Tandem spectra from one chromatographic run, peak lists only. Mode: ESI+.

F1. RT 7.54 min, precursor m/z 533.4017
236.872 4%; 271.053 4%; 274.093 16%; 275.177 5%; 301.897 4%; 319.999 6%; 335.013 4%; 351.865 4%; 363.021 4%; 385.953 6%; 386.164 3%; 387.042 50%; 388.116 4%; 403.940 7%; 405.083 87%; 406.021 20%; 449.989 5%; 451.053 5%; 455.963 7%; 461.897 4%; 472.208 6%; 488.187 100%; 489.043 22%; 506.179 13%; 515.168 9%; 516.142 87%; 517.177 22%; 518.084 4%

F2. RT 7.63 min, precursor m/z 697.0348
333.964 8%; 389.942 12%; 407.014 14%; 438.113 15%; 465.159 17%; 549.209 26%; 550.211 24%; 551.191 38%; 552.171 15%; 553.231 8%; 567.203 27%; 568.199 8%; 569.198 67%; 570.216 33%; 632.265 13%; 636.281 8%; 650.280 28%; 651.286 13%; 652.278 100%; 653.263 36%; 654.370 14%; 677.343 19%; 678.264 38%; 678.448 8%; 679.336 29%; 680.289 82%; 681.294 25%; 682.323 8%

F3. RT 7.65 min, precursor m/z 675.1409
257.085 5%; 291.025 5%; 317.091 23%; 318.004 9%; 351.803 5%; 365.928 8%; 398.141 7%; 415.147 8%; 416.098 10%; 441.963 8%; 443.044 8%; 444.129 29%; 509.154 10%; 535.335 8%; 586.118 5%; 591.173 18%; 592.268 21%; 593.208 5%; 628.549 6%; 631.233 6%; 639.214 10%; 640.268 8%; 655.259 30%; 655.488 5%; 656.264 47%; 657.256 100%; 658.332 74%; 659.285 19%

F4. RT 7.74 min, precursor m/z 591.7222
197.918 5%; 213.957 40%; 214.937 19%; 231.933 82%; 233.046 86%; 234.106 19%; 288.982 10%; 314.035 8%; 332.044 24%; 342.049 12%; 343.087 7%; 359.721 14%; 360.050 71%; 360.978 9%; 366.022 6%; 427.041 12%; 445.208 13%; 446.083 14%; 462.154 6%; 518.115 6%; 530.866 6%; 545.154 5%; 556.271 10%; 557.920 12%; 559.481 10%; 573.206 34%; 574.193 100%; 575.219 34%

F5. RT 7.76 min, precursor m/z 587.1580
302.832 24%; 303.826 4%; 330.825 91%; 331.840 8%; 522.807 4%; 523.820 4%; 526.869 47%; 527.877 12%; 542.188 7%; 554.881 100%; 555.857 20%; 556.871 4%; 558.919 6%

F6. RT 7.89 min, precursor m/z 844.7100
353.988 30%; 355.041 14%; 398.920 50%; 399.947 13%; 400.950 12%; 410.950 25%; 439.118 10%; 439.994 11%; 441.000 49%; 442.991 28%; 456.984 18%; 458.044 16%; 458.991 37%; 459.958 9%; 467.072 24%; 468.023 9%; 495.104 12%; 567.213 100%; 568.241 32%; 613.247 12%; 631.232 19%; 744.366 85%; 745.361 29%; 746.353 9%; 772.297 25%; 773.270 9%; 809.468 10%; 825.400 15%

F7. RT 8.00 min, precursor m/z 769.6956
213.100 6%; 218.979 7%; 240.996 9%; 242.982 6%; 279.136 8%; 349.108 24%; 351.020 11%; 352.950 7%; 355.026 8%; 365.024 9%; 365.950 7%; 367.037 95%; 368.098 8%; 369.095 12%; 370.183 7%; 383.062 30%; 385.046 34%; 402.062 9%; 568.148 6%; 625.486 6%; 627.281 7%; 652.366 7%; 671.328 7%; 733.421 29%; 734.443 11%; 751.449 100%; 752.405 40%; 753.452 8%

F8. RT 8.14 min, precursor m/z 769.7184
331.081 6%; 349.054 13%; 367.115 18%; 448.961 11%; 460.997 6%; 469.064 7%; 494.917 9%; 496.033 7%; 496.974 22%; 497.968 8%; 688.249 100%; 689.207 16%; 696.367 9%; 715.019 8%; 715.330 13%; 716.069 7%; 720.198 13%; 720.917 11%; 731.306 7%; 732.186 11%; 732.786 7%; 733.548 15%; 750.197 14%; 751.034 20%; 751.409 50%; 752.080 9%; 752.451 17%; 753.408 6%

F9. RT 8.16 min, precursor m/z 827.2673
276.975 15%; 278.983 13%; 280.988 15%; 331.051 14%; 355.063 12%; 384.953 18%; 386.985 25%; 389.048 15%; 392.998 11%; 400.997 13%; 403.067 52%; 403.891 12%; 405.036 66%; 419.095 16%; 421.015 22%; 423.048 29%; 424.035 11%; 495.107 13%; 545.163 14%; 728.357 14%; 769.347 14%; 770.326 17%; 771.404 23%; 789.461 36%; 790.471 12%; 807.428 100%; 808.451 46%; 809.376 32%

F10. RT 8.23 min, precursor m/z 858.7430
354.068 6%; 368.011 23%; 368.966 8%; 418.030 4%; 481.106 18%; 482.133 6%; 509.130 8%; 567.264 6%; 581.234 100%; 582.221 26%; 583.176 4%; 613.229 11%; 614.206 3%; 631.225 24%; 632.219 6%; 694.307 5%; 758.369 77%; 759.364 30%; 760.380 8%; 786.362 29%; 787.382 11%

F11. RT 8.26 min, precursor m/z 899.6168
310.915 20%; 330.177 31%; 424.992 33%; 426.084 24%; 427.709 46%; 461.113 100%; 462.053 20%; 496.214 26%; 496.979 28%; 574.060 23%; 596.584 29%; 650.272 20%; 663.962 23%; 670.197 21%; 687.116 22%; 763.679 20%; 768.272 26%; 838.391 20%; 854.241 31%; 855.237 20%; 863.151 27%; 864.116 31%; 865.911 26%; 868.400 27%; 879.788 31%; 880.350 38%; 881.460 22%; 882.029 33%

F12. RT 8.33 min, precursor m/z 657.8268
213.981 10%; 214.989 8%; 231.980 54%; 249.040 8%; 282.931 22%; 301.019 16%; 357.116 18%; 358.111 10%; 375.129 10%; 382.135 7%; 398.153 14%; 408.061 7%; 426.115 27%; 427.099 7%; 443.046 9%; 451.006 10%; 511.152 38%; 512.182 23%; 513.168 8%; 527.147 8%; 529.159 9%; 531.094 16%; 613.399 7%; 622.288 26%; 639.329 63%; 640.274 100%; 641.274 48%; 642.309 21%

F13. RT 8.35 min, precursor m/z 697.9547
533.155 7%; 534.206 5%; 535.233 6%; 550.184 6%; 551.195 16%; 552.611 5%; 553.212 22%; 569.286 4%; 571.301 12%; 582.318 7%; 583.133 11%; 596.249 4%; 614.236 8%; 614.985 45%; 616.006 13%; 634.333 11%; 636.274 10%; 652.332 16%; 653.382 7%; 654.276 8%; 662.240 12%; 663.332 15%; 664.340 22%; 665.398 7%; 679.340 100%; 680.313 38%; 681.323 66%; 682.315 17%

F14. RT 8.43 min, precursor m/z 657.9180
214.033 19%; 231.962 24%; 261.849 7%; 301.221 7%; 322.908 7%; 357.100 8%; 375.152 8%; 384.937 16%; 398.057 11%; 426.021 24%; 426.948 13%; 445.073 9%; 493.155 15%; 495.043 10%; 511.150 32%; 511.427 12%; 529.076 9%; 529.265 9%; 531.148 15%; 575.238 10%; 622.219 8%; 625.678 7%; 638.527 20%; 639.318 92%; 640.295 100%; 641.247 36%; 642.215 18%; 655.912 11%

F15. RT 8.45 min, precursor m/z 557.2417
512.953 5%; 524.932 41%; 525.928 33%; 526.899 9%; 538.955 100%; 539.933 31%; 540.894 8%

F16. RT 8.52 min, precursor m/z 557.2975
214.023 7%; 345.070 4%; 512.960 9%; 524.909 37%; 525.879 29%; 526.914 11%; 538.916 100%; 539.863 33%; 540.933 5%

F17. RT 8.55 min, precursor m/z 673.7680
231.872 16%; 246.982 50%; 283.019 14%; 339.103 15%; 373.096 12%; 398.102 20%; 409.133 10%; 416.168 15%; 426.040 21%; 442.003 18%; 443.039 20%; 450.059 11%; 494.048 11%; 511.201 59%; 512.168 20%; 517.086 44%; 518.088 18%; 527.096 12%; 530.232 12%; 546.085 26%; 637.299 14%; 640.240 10%; 644.386 16%; 654.290 100%; 655.298 93%; 656.261 70%; 657.293 54%; 658.293 24%

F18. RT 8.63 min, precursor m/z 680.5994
553.168 25%; 554.153 8%; 567.214 100%; 568.173 34%; 569.193 5%

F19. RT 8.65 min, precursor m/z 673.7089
229.009 9%; 246.960 43%; 299.028 8%; 301.095 9%; 317.066 8%; 335.017 10%; 357.026 11%; 375.131 8%; 398.157 10%; 426.135 19%; 442.018 25%; 459.942 8%; 511.137 34%; 517.094 37%; 519.116 14%; 527.182 11%; 546.130 11%; 591.129 24%; 592.274 10%; 620.254 9%; 628.265 20%; 637.286 10%; 638.237 8%; 654.333 80%; 655.304 87%; 656.270 100%; 657.272 48%; 658.164 12%

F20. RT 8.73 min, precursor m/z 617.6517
214.012 11%; 215.006 4%; 221.037 3%; 232.003 29%; 261.129 30%; 262.172 7%; 282.989 10%; 299.088 5%; 301.010 5%; 317.127 25%; 318.088 5%; 335.089 14%; 358.076 8%; 376.996 7%; 386.097 23%; 387.113 6%; 451.043 6%; 453.116 8%; 454.146 4%; 471.151 19%; 472.134 6%; 488.148 4%; 581.329 4%; 582.231 8%; 599.278 29%; 600.253 100%; 601.222 28%; 602.211 4%

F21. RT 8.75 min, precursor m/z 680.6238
465.004 3%; 465.904 7%; 475.993 4%; 503.082 4%; 526.866 4%; 553.149 55%; 554.136 43%; 555.146 4%; 567.218 100%; 568.154 24%; 568.318 4%; 569.255 6%; 578.148 4%; 579.265 30%; 580.150 6%; 581.364 4%; 636.240 3%; 662.362 4%; 663.307 5%

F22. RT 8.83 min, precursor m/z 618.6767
213.973 43%; 214.948 14%; 231.996 91%; 243.042 11%; 261.075 71%; 282.926 12%; 299.209 8%; 317.115 27%; 335.153 16%; 341.977 11%; 360.178 17%; 386.040 27%; 388.092 57%; 389.106 11%; 450.984 8%; 453.051 20%; 454.086 8%; 471.210 11%; 472.025 12%; 473.099 15%; 489.030 11%; 490.107 16%; 582.203 12%; 599.244 19%; 600.238 99%; 601.293 58%; 602.242 100%; 603.210 25%

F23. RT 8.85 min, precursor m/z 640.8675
348.858 7%; 351.018 7%; 361.936 7%; 382.138 15%; 383.144 6%; 387.929 6%; 389.985 7%; 404.940 9%; 407.007 13%; 409.064 13%; 493.146 25%; 494.190 20%; 495.174 35%; 496.136 6%; 511.197 35%; 512.178 12%; 513.159 80%; 514.194 26%; 524.258 6%; 594.220 53%; 595.234 24%; 596.260 100%; 597.341 32%; 598.232 5%; 622.244 61%; 623.283 17%; 624.230 59%; 625.263 25%

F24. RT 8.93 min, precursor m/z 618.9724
214.013 18%; 231.967 30%; 261.053 60%; 277.027 8%; 299.084 8%; 316.834 7%; 317.100 17%; 365.865 8%; 370.146 17%; 373.959 10%; 386.059 23%; 388.115 23%; 388.957 7%; 472.937 9%; 489.130 9%; 489.930 8%; 506.991 8%; 576.401 9%; 581.116 8%; 583.362 11%; 584.184 11%; 588.960 8%; 599.292 14%; 600.231 100%; 601.172 87%; 602.198 33%; 603.183 9%; 613.365 9%

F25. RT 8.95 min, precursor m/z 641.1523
196.055 19%; 214.027 18%; 382.996 4%; 406.995 7%; 410.116 6%; 410.944 5%; 427.103 5%; 429.020 7%; 440.959 4%; 493.058 8%; 494.163 6%; 495.106 4%; 511.184 10%; 513.153 9%; 528.170 5%; 529.161 14%; 532.243 3%; 542.182 26%; 584.253 4%; 594.267 9%; 596.214 11%; 598.239 7%; 611.264 5%; 622.364 16%; 623.015 6%; 623.197 4%; 624.264 100%; 625.048 5%

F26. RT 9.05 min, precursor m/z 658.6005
186.024 5%; 214.032 35%; 314.960 3%; 427.066 19%; 428.044 3%; 445.009 12%; 527.183 3%; 640.279 100%; 641.283 31%; 642.263 3%

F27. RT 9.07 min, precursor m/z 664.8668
533.124 4%; 551.133 6%; 584.207 12%; 620.255 5%; 646.264 100%; 647.244 41%; 648.254 11%

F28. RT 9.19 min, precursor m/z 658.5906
196.061 3%; 214.003 30%; 427.087 18%; 428.081 5%; 445.033 11%; 624.113 3%; 638.342 5%; 639.303 8%; 640.274 100%; 641.258 32%; 642.239 4%

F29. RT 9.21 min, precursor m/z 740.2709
445.035 8%; 638.349 9%; 639.363 4%; 640.340 20%; 641.344 3%; 656.418 14%; 657.496 11%; 658.242 100%; 658.769 9%; 659.167 13%

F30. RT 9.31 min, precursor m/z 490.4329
291.957 6%; 298.034 3%; 315.977 3%; 436.082 14%; 437.110 5%; 454.104 81%; 455.094 33%; 456.071 5%; 472.113 100%; 473.111 28%

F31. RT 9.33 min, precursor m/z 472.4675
274.015 4%; 316.015 13%; 342.033 3%; 454.100 100%; 455.061 34%

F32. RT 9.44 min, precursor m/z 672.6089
214.014 19%; 228.031 12%; 427.079 6%; 441.072 14%; 442.105 3%; 445.055 3%; 458.997 4%; 654.297 100%; 655.272 40%

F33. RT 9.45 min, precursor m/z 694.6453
567.241 34%; 568.251 10%; 581.248 100%; 582.186 35%; 583.180 7%

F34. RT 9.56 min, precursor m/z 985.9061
441.109 19%; 445.041 17%; 445.990 4%; 459.107 3%; 652.445 4%; 654.369 92%; 655.277 28%; 670.388 4%; 671.409 4%; 672.270 100%; 673.220 24%

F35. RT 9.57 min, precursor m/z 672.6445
196.047 4%; 214.012 18%; 227.982 6%; 441.060 21%; 444.928 8%; 654.301 100%; 655.313 29%; 656.017 5%

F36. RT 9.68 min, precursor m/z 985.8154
344.022 3%; 427.057 4%; 441.109 5%; 443.074 9%; 457.078 11%; 543.179 5%; 557.177 5%; 652.351 54%; 653.350 22%; 654.373 14%; 655.264 5%; 670.356 100%; 671.311 39%; 672.253 20%; 673.273 3%

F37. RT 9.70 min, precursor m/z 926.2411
399.064 5%; 499.147 12%; 500.128 4%; 584.242 5%; 612.246 100%; 613.202 29%; 614.257 6%

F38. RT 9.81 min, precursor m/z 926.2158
399.033 7%; 499.130 10%; 500.134 4%; 584.258 6%; 612.245 100%; 613.222 29%; 614.205 4%

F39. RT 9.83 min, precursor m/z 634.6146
217.958 10%; 236.071 4%; 307.991 35%; 308.934 6%; 325.945 5%; 335.988 57%; 337.027 12%; 354.029 5%; 421.058 25%; 422.021 5%; 449.063 18%; 449.977 5%; 521.122 100%; 522.093 23%; 523.122 5%; 549.163 34%; 550.178 9%

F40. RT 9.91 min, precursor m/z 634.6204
218.028 8%; 307.993 38%; 308.972 5%; 325.961 6%; 335.983 31%; 337.038 6%; 353.997 4%; 421.001 24%; 422.041 5%; 449.054 11%; 521.130 100%; 522.120 21%; 523.083 4%; 549.165 15%

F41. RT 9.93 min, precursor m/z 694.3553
612.269 100%; 613.210 34%; 634.257 16%; 635.215 5%; 674.274 7%; 675.325 3%

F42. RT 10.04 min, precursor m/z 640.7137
186.051 9%; 196.026 100%; 197.031 12%; 214.020 56%; 215.034 4%; 267.773 3%; 268.019 4%; 314.054 5%; 399.084 3%; 427.073 37%; 428.027 6%; 444.801 5%; 444.972 4%; 527.178 32%; 528.128 9%; 529.173 5%; 612.235 23%; 613.252 9%

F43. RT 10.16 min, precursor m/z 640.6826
185.997 4%; 196.030 100%; 197.016 10%; 214.021 42%; 214.989 4%; 314.020 6%; 427.049 22%; 428.055 6%; 527.140 40%; 528.173 16%; 612.238 16%; 613.303 4%

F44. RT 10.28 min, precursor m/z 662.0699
214.025 7%; 214.970 5%; 218.001 15%; 219.019 4%; 231.982 12%; 303.163 15%; 304.124 3%; 336.011 94%; 337.017 21%; 337.991 4%; 354.032 12%; 402.090 4%; 430.168 12%; 449.033 37%; 450.008 8%; 515.168 5%; 549.185 100%; 550.171 22%; 642.285 10%; 643.323 20%; 644.332 19%; 645.206 5%

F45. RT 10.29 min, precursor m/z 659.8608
215.012 3%; 217.964 13%; 231.950 12%; 235.940 6%; 282.960 3%; 303.087 18%; 336.002 100%; 341.146 4%; 353.968 8%; 359.066 6%; 377.166 6%; 400.137 5%; 402.176 3%; 428.099 5%; 430.071 5%; 449.035 28%; 511.112 3%; 513.294 3%; 515.096 5%; 549.147 51%; 625.247 3%; 641.295 52%; 642.352 35%; 643.297 22%; 644.295 12%

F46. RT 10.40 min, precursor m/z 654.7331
186.047 7%; 196.033 99%; 197.032 14%; 210.035 100%; 211.053 12%; 214.015 53%; 215.037 8%; 228.014 30%; 229.018 3%; 314.050 6%; 414.034 3%; 427.065 18%; 441.065 34%; 442.023 6%; 444.961 3%; 458.923 6%; 526.821 4%; 527.169 26%; 528.143 6%; 541.170 48%; 542.154 12%; 626.335 25%; 627.238 5%; 636.268 3%

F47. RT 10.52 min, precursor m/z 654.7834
186.023 12%; 196.034 96%; 197.015 9%; 200.043 4%; 209.992 100%; 210.985 8%; 214.025 52%; 215.046 8%; 228.024 34%; 229.046 5%; 268.112 3%; 283.052 3%; 313.943 5%; 427.037 19%; 427.997 3%; 441.054 38%; 444.495 5%; 527.159 26%; 528.138 6%; 529.023 4%; 541.176 34%; 542.277 11%; 625.792 4%; 626.293 21%; 627.416 4%; 628.178 3%; 636.264 8%

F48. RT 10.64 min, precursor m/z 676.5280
218.026 9%; 232.076 8%; 246.982 5%; 303.107 4%; 336.000 69%; 336.995 12%; 338.034 3%; 350.023 37%; 351.039 8%; 353.990 10%; 368.018 4%; 449.056 11%; 463.100 27%; 464.087 7%; 549.166 43%; 550.182 9%; 563.196 100%; 564.180 22%; 565.188 6%; 632.362 3%; 656.321 6%; 657.319 4%

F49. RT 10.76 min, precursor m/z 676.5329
195.970 5%; 217.968 9%; 231.993 9%; 336.005 92%; 337.005 22%; 350.034 47%; 351.007 10%; 353.999 10%; 368.031 5%; 449.068 15%; 450.006 3%; 463.055 33%; 464.067 5%; 481.087 3%; 491.076 3%; 549.205 58%; 550.190 16%; 563.179 100%; 564.170 25%; 565.050 4%

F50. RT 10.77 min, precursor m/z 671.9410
196.052 8%; 210.057 26%; 211.074 12%; 212.083 5%; 214.020 5%; 228.059 11%; 228.980 5%; 555.255 4%; 557.227 3%; 654.299 100%; 655.296 21%; 668.336 17%; 669.370 5%; 670.382 8%

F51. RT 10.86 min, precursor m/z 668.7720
196.016 26%; 200.021 5%; 210.034 100%; 211.065 11%; 214.015 21%; 228.002 30%; 229.009 8%; 328.020 3%; 441.045 22%; 442.088 4%; 455.032 8%; 541.187 27%; 542.148 8%; 543.135 6%; 555.192 13%; 556.154 4%; 640.277 15%; 641.185 5%

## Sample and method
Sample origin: Fungi
Acquired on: amaZon X
Preparation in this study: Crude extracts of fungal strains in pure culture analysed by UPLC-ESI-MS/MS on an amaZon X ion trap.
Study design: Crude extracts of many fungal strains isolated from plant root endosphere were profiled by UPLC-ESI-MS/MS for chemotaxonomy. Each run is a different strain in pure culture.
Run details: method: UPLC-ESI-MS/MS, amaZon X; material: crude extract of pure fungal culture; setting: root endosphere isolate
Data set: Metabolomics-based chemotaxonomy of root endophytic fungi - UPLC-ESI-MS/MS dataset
